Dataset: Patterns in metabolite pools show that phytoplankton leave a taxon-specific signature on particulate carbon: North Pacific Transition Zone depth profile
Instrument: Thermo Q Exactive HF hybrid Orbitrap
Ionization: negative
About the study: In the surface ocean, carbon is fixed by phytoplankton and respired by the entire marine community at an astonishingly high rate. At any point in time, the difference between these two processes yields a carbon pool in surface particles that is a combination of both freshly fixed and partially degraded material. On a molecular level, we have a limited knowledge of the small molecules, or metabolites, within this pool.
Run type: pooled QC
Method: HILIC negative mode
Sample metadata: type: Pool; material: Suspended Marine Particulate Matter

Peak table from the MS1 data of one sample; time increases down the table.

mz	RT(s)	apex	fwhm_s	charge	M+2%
428.810	880	4.1e5	14	-	-
735.846	881	3.6e5	11	-	-
178.912	881	3.1e5	19	-	-
111.946	882	4.5e5	9	-	-
757.815	882	3.1e5	14	-	-
332.838	882	3.1e5	23	-	-
527.827	882	4.1e5	22	-	-
96.995	882	3.1e5	7	-	-
87.008	884	3.2e5	41	-	-
195.630	884	2.8e5	8	-	-
534.766	885	4.2e5	21	-	-
60.948	885	3.8e5	55	-	-
61.027	886	3.7e5	47	-	-
60.957	886	3.4e5	8	-	-
103.039	887	4.0e5	84	-	-
644.818	889	3.9e5	15	-	-
97.048	889	3.6e5	29	-	-
61.036	889	3.3e5	31	-	-
127.896	889	2.9e5	34	-	-
115.076	890	4.3e5	116	-	-
91.029	891	4.3e5	8	-	-
174.937	892	2.5e5	7	-	-
212.835	892	2.3e5	52	-	-
68.013	893	2.9e5	12	-	-
88.003	893	3.0e5	24	-	-
96.994	894	2.6e5	10	-	-
93.033	895	3.1e5	6	-	-
73.028	898	3.2e5	29	-	-
86.024	898	2.3e5	6	-	-
255.233	900	3.5e5	19	-	-
61.037	900	2.2e5	19	-	-
61.009	901	1.8e5	8	-	-
227.510	902	3.4e5	16	-	-
436.799	902	2.6e5	14	-	-
308.048	903	2.7e5	34	-	-
121.029	903	2.7e5	24	-	-
336.834	905	4.4e5	16	-	-
93.034	905	2.7e5	76	-	-
97.965	905	1.6e5	12	-	-
176.997	905	1.6e5	8	-	-
256.877	906	4.3e5	23	-	-
274.888	908	2.8e5	24	-	-
145.051	908	2.7e5	13	-	-
68.013	908	2.5e5	8	-	-
338.832	908	2.1e5	14	-	-
337.836	908	1.5e5	10	-	-
123.055	910	1.5e5	11	-	-
91.029	911	4.2e5	14	-	-
134.035	911	1.9e5	7	-	-
61.037	911	1.4e5	9	-	-
121.051	911	1.4e5	6	-	-
60.979	912	1.8e5	6	-	-
214.833	914	2.5e5	72	-	-
85.028	915	1.5e5	11	-	-
129.055	916	1.9e5	18	-	-
435.802	916	1.7e5	10	-	-
60.976	916	1.6e5	9	-	-
96.714	916	1.6e5	10	-	-
102.988	917	4.3e5	11	-	-
346.872	917	3.7e5	54	-	-
226.054	917	1.4e5	74	-	-
196.885	917	1.0e5	6	-	-
118.040	919	1.3e5	11	-	-
112.998	919	1.2e5	8	-	-
92.024	920	2.7e5	26	-	-
148.051	920	2.6e5	23	-	-
105.045	920	1.9e5	15	-	-
560.877	920	1.6e5	6	-	-
174.937	921	3.6e5	11	-	-
129.091	921	1.5e5	23	-	-
213.074	921	1.0e5	11	-	-
184.007	922	1.2e5	27	-	-
348.870	925	2.4e5	55	-	-
171.138	925	9.6e4	13	-	-
157.051	927	1.9e5	9	-	-
194.868	927	1.1e5	12	-	-
89.023	928	1.7e5	30	-	-
60.975	929	1.8e5	24	-	-
61.010	929	1.5e5	6	-	-
210.908	930	9.8e4	6	-	-
117.040	931	1.9e5	78	-	-
78.918	932	1.9e5	65	-	-
560.877	932	1.2e5	21	-	-
227.505	933	2.0e5	11	-	-
117.018	933	1.5e5	51	-	-
61.036	934	3.0e5	12	-	-
61.003	934	2.0e5	16	-	-
116.906	934	1.1e5	12	-	-
88.987	935	2.1e5	25	-	-
176.932	935	9.6e4	18	-	-
227.508	935	2.2e5	9	-	-
160.979	935	1.4e5	13	-	-
213.073	937	1.1e5	6	-	-
80.916	938	2.0e5	109	-	-
192.972	938	8.7e4	13	-	-
61.009	940	2.1e5	16	-	-
112.998	942	1.3e5	10	-	-
61.027	943	3.5e5	8	-	-
118.903	944	1.2e5	12	-	-
160.979	945	1.2e5	9	-	-
82.029	946	2.8e5	26	-	-
148.051	946	2.4e5	35	-	-
163.062	946	2.1e5	9	-	-
107.024	946	1.8e5	24	-	-
60.978	946	1.7e5	16	-	-
239.872	946	8.7e4	6	-	-
92.959	946	1.4e5	43	-	-
196.928	947	1.8e5	40	-	-
159.893	947	1.3e5	35	-	-
160.892	947	1.2e5	14	-	-
123.055	948	2.4e5	39	-	-
121.051	948	2.1e5	12	-	-
157.051	948	2.1e5	16	-	-
186.078	948	1.5e5	17	-	-
129.091	948	1.1e5	26	-	-
276.867	948	8.9e4	8	-	-
162.893	949	2.1e5	38	-	-
176.932	949	9.9e4	8	-	-
105.045	950	3.1e5	35	-	-
118.040	950	3.0e5	17	-	-
171.067	950	2.1e5	15	-	-
110.035	950	1.7e5	26	-	-
147.067	950	1.6e5	11	-	-
93.008	950	1.0e5	24	-	-
128.967	950	9.0e4	5	-	-
249.971	950	6.8e4	6	-	-
213.073	951	1.0e5	12	-	-
237.871	952	1.6e5	36	-	-
124.051	952	1.6e5	42	-	-
156.894	953	1.4e5	20	-	-
61.002	954	4.4e5	6	-	-
194.931	954	3.2e5	43	-	-
195.931	954	1.1e5	16	-	-
61.027	955	3.1e5	17	-	-
240.871	955	2.7e5	24	-	-
60.973	955	2.6e5	13	-	-
157.123	956	2.9e5	52	-	-
81.045	956	2.3e5	15	-	-
252.921	956	1.7e5	11	-	-
85.028	956	1.2e5	27	-	-
234.872	958	1.7e5	36	-	-
60.974	958	1.7e5	14	-	-
118.903	958	1.2e5	10	-	-
227.504	959	2.3e5	26	-	-
97.040	959	1.4e5	11	-	-
175.062	960	1.4e5	24	-	-
150.067	960	1.4e5	15	-	-
162.067	960	1.1e5	12	-	-
238.870	961	1.9e5	33	-	-
68.013	962	3.0e5	25	-	-
122.035	962	2.0e5	30	-	-
125.035	962	1.4e5	5	-	-
147.067	962	9.6e4	8	-	-
145.051	963	4.4e5	25	-	-
95.024	963	1.7e5	33	-	-
160.892	963	1.5e5	18	-	-
61.027	966	3.2e5	13	-	-
61.006	967	1.5e5	9	-	-
194.868	967	1.0e5	16	-	-
129.055	971	1.2e5	34	-	-
171.138	971	1.1e5	22	-	-
129.091	972	1.6e5	42	-	-
61.009	973	1.4e5	21	-	-
60.974	974	1.9e5	5	-	-
99.925	974	1.4e5	35	-	-
112.998	974	1.2e5	25	-	-
61.027	975	3.8e5	34	-	-
114.019	975	1.4e5	7	-	-
196.867	975	8.5e4	5	-	-
206.952	975	8.2e4	5	-	-
61.004	976	2.6e5	15	-	-
107.024	976	1.2e5	9	-	-
61.018	978	4.1e5	7	-	-
157.051	978	1.3e5	5	-	-
124.051	978	1.1e5	12	-	-
110.035	978	1.1e5	10	-	-
123.055	979	1.9e5	12	-	-
118.040	980	2.1e5	15	-	-
184.007	980	1.2e5	6	-	-
227.507	982	2.0e5	27	-	-
92.959	982	7.1e4	6	-	-
60.974	983	1.8e5	31	-	-
158.008	983	1.5e5	77	-	-
104.985	983	1.0e5	15	-	-
85.028	985	1.1e5	6	-	-
206.952	986	1.1e5	5	-	-
348.870	986	1.0e5	10	-	-
171.067	986	1.9e5	16	-	-
186.078	986	1.3e5	10	-	-
81.045	986	1.3e5	15	-	-
91.039	986	7.9e4	6	-	-
61.010	987	1.9e5	11	-	-
196.866	987	7.0e4	9	-	-
115.075	988	3.4e5	137	-	-
194.868	988	8.5e4	5	-	-
226.054	990	1.0e5	6	-	-
60.957	991	3.3e5	26	-	-
61.003	991	3.1e5	25	-	-
135.982	991	8.2e4	16	-	-
112.985	991	8.0e4	8	-	-
61.005	992	2.2e5	23	-	-
114.019	992	8.8e4	10	-	-
116.906	995	1.0e5	8	-	-
227.503	996	2.1e5	35	-	-
92.024	997	3.2e5	9	-	-
60.975	997	2.1e5	26	-	-
227.508	999	1.9e5	7	-	-
125.035	1000	1.1e5	9	-	-
138.066	1001	1.3e5	10	-	-
129.055	1002	1.5e5	23	-	-
117.018	1002	1.4e5	12	-	-
103.988	1002	8.8e4	7	-	-
148.051	1003	3.2e5	8	-	-
136.051	1003	3.1e5	16	-	-
108.019	1003	2.8e5	5	-	-
134.035	1003	2.8e5	9	-	-
82.040	1003	2.6e5	24	-	-
99.019	1003	1.8e5	13	-	-
150.067	1003	1.8e5	13	-	-
97.040	1003	1.7e5	15	-	-
88.003	1003	1.7e5	44	-	-
159.067	1003	1.6e5	13	-	-
111.055	1003	1.6e5	25	-	-
124.051	1003	1.4e5	12	-	-
149.046	1003	1.3e5	9	-	-
72.992	1003	9.5e4	5	-	-
145.051	1004	4.1e5	5	-	-
118.040	1004	2.3e5	7	-	-
121.051	1004	2.1e5	10	-	-
130.040	1004	1.9e5	23	-	-
158.008	1004	1.3e5	9	-	-
186.078	1004	1.2e5	13	-	-
131.035	1005	2.3e5	7	-	-
171.067	1005	2.2e5	6	-	-
175.062	1005	1.7e5	13	-	-
110.035	1005	1.7e5	13	-	-
162.067	1005	1.5e5	5	-	-
157.051	1005	1.4e5	13	-	-
226.054	1005	1.3e5	32	-	-
348.870	1005	1.1e5	8	-	-
112.985	1006	1.1e5	7	-	-
61.027	1007	2.9e5	11	-	-
125.899	1009	2.8e5	39	-	-
194.868	1009	1.1e5	10	-	-
213.073	1010	9.6e4	16	-	-
136.051	1011	3.3e5	5	-	-
159.067	1011	1.2e5	10	-	-
147.067	1011	1.0e5	11	-	-
97.040	1012	1.1e5	10	-	-
61.009	1013	1.9e5	24	-	-
206.952	1014	1.2e5	31	-	-
60.979	1015	1.8e5	13	-	-
138.066	1015	1.1e5	8	-	-
172.976	1017	7.5e4	9	-	-
124.051	1017	1.8e5	15	-	-
129.091	1018	1.6e5	52	-	-
85.028	1018	1.2e5	17	-	-
117.928	1019	1.7e5	40	-	-
114.019	1019	1.2e5	5	-	-
78.918	1021	1.6e5	77	-	-
60.980	1021	1.4e5	6	-	-
116.906	1021	1.2e5	7	-	-
104.985	1023	1.1e5	17	-	-
118.903	1023	1.1e5	12	-	-
189.078	1023	9.6e4	13	-	-
95.024	1025	1.9e5	14	-	-
175.062	1025	1.6e5	10	-	-
74.024	1025	1.3e5	8	-	-
131.035	1026	2.4e5	14	-	-
227.502	1026	1.7e5	7	-	-
186.078	1026	1.6e5	18	-	-
348.870	1028	1.5e5	31	-	-
227.506	1028	2.2e5	50	-	-
105.045	1029	2.1e5	37	-	-
171.067	1029	1.9e5	30	-	-
159.067	1029	1.7e5	28	-	-
116.906	1031	1.2e5	5	-	-
311.898	1031	1.0e5	9	-	-
108.019	1032	8.0e4	7	-	-
346.873	1033	2.1e5	17	-	-
125.899	1034	3.0e5	21	-	-
160.979	1034	1.8e5	44	-	-
129.055	1035	1.3e5	28	-	-
60.979	1036	1.8e5	13	-	-
157.051	1036	1.3e5	20	-	-
104.985	1036	1.2e5	7	-	-
171.138	1036	1.1e5	18	-	-
60.974	1037	1.9e5	42	-	-
92.959	1037	9.8e4	22	-	-
127.896	1038	1.3e5	25	-	-
61.018	1039	4.1e5	10	-	-
61.009	1039	2.0e5	55	-	-
116.906	1039	1.0e5	14	-	-
116.024	1040	8.5e4	5	-	-
89.023	1041	1.5e5	113	-	-
97.040	1041	1.2e5	16	-	-
61.009	1044	1.8e5	19	-	-
133.051	1045	1.6e5	42	-	-
130.040	1046	2.1e5	37	-	-
101.035	1046	1.6e5	146	-	-
60.979	1047	1.9e5	18	-	-
311.897	1047	1.6e5	17	-	-
93.008	1047	1.3e5	13	-	-
196.867	1047	8.3e4	10	-	-
60.957	1048	2.0e5	11	-	-
61.036	1049	3.1e5	5	-	-
65.997	1049	2.4e5	13	-	-
124.051	1049	2.0e5	16	-	-
107.043	1049	1.8e5	45	-	-
108.019	1049	1.7e5	32	-	-
175.062	1049	1.6e5	9	-	-
125.035	1049	1.5e5	17	-	-
138.066	1049	1.5e5	12	-	-
111.055	1049	1.3e5	14	-	-
186.078	1049	1.1e5	14	-	-
61.005	1050	2.0e5	36	-	-
85.028	1051	9.2e4	14	-	-
65.013	1052	3.5e5	14	-	-
255.923	1053	9.8e4	8	-	-
227.503	1054	1.9e5	12	-	-
194.906	1054	1.2e5	9	-	-
60.957	1055	3.7e5	39	-	-
99.925	1055	2.0e5	17	-	-
156.000	1055	1.2e5	30	-	-
135.982	1055	8.2e4	12	-	-
160.979	1056	1.5e5	21	-	-
114.019	1056	1.0e5	27	-	-
184.007	1056	9.9e4	10	-	-
61.027	1057	3.1e5	20	-	-
143.915	1057	1.4e5	17	-	-
117.928	1058	3.4e5	17	-	-
226.054	1058	1.4e5	35	-	-
118.926	1059	9.8e4	9	-	-
209.009	1060	1.9e5	7	-	-
78.918	1063	1.2e5	14	-	-
165.019	1063	1.1e5	5	-	-
112.985	1063	1.1e5	10	-	-
60.974	1064	2.0e5	5	-	-
88.003	1064	1.4e5	13	-	-
159.067	1065	1.6e5	10	-	-
138.066	1065	1.1e5	10	-	-
127.896	1066	2.0e5	7	-	-
60.974	1067	2.1e5	33	-	-
74.024	1067	1.2e5	27	-	-
104.985	1068	9.1e4	6	-	-
184.007	1068	8.3e4	6	-	-
60.968	1069	3.3e5	6	-	-
111.056	1069	1.6e5	10	-	-
348.870	1069	1.4e5	9	-	-
311.399	1072	1.1e5	13	-	-
129.091	1074	1.5e5	19	-	-
171.067	1075	2.0e5	19	-	-
148.961	1076	4.0e5	144	-	-
90.009	1076	1.4e5	7	-	-
147.067	1076	1.0e5	6	-	-
255.923	1076	9.2e4	12	-	-
82.029	1078	4.1e5	6	-	-
60.975	1078	1.7e5	9	-	-
118.903	1078	1.3e5	22	-	-
213.073	1078	1.1e5	17	-	-
99.019	1078	1.1e5	6	-	-
227.503	1079	2.3e5	34	-	-
129.055	1079	1.9e5	22	-	-
226.054	1079	9.5e4	5	-	-
196.867	1079	1.3e5	11	-	-
311.898	1079	1.2e5	7	-	-
127.897	1082	1.4e5	26	-	-
61.009	1082	1.3e5	8	-	-
210.059	1084	1.1e5	9	-	-
103.988	1084	8.3e4	17	-	-
118.040	1086	4.4e5	5	-	-
134.035	1086	4.0e5	8	-	-
130.040	1086	3.9e5	5	-	-
107.024	1086	3.8e5	5	-	-
159.067	1086	3.7e5	6	-	-
133.051	1086	3.5e5	5	-	-
90.009	1086	3.4e5	5	-	-
157.051	1086	3.4e5	8	-	-
121.051	1086	3.4e5	6	-	-
66.009	1086	3.1e5	15	-	-
95.024	1086	2.6e5	19	-	-
110.035	1086	2.5e5	10	-	-
162.067	1086	2.3e5	8	-	-
121.040	1086	2.3e5	7	-	-
108.019	1086	2.3e5	16	-	-
189.078	1086	2.0e5	10	-	-
186.078	1086	1.7e5	16	-	-
149.046	1086	1.6e5	13	-	-
74.024	1086	1.6e5	6	-	-
125.035	1086	1.4e5	9	-	-
99.019	1086	1.3e5	15	-	-
173.046	1086	9.1e4	6	-	-
61.036	1087	3.1e5	150	-	-
78.918	1087	1.2e5	10	-	-
172.977	1087	9.5e4	10	-	-
65.013	1088	3.6e5	8	-	-
173.104	1088	3.6e5	17	-	-
107.043	1088	2.9e5	5	-	-
140.965	1088	1.8e5	51	-	-
138.067	1088	1.5e5	16	-	-
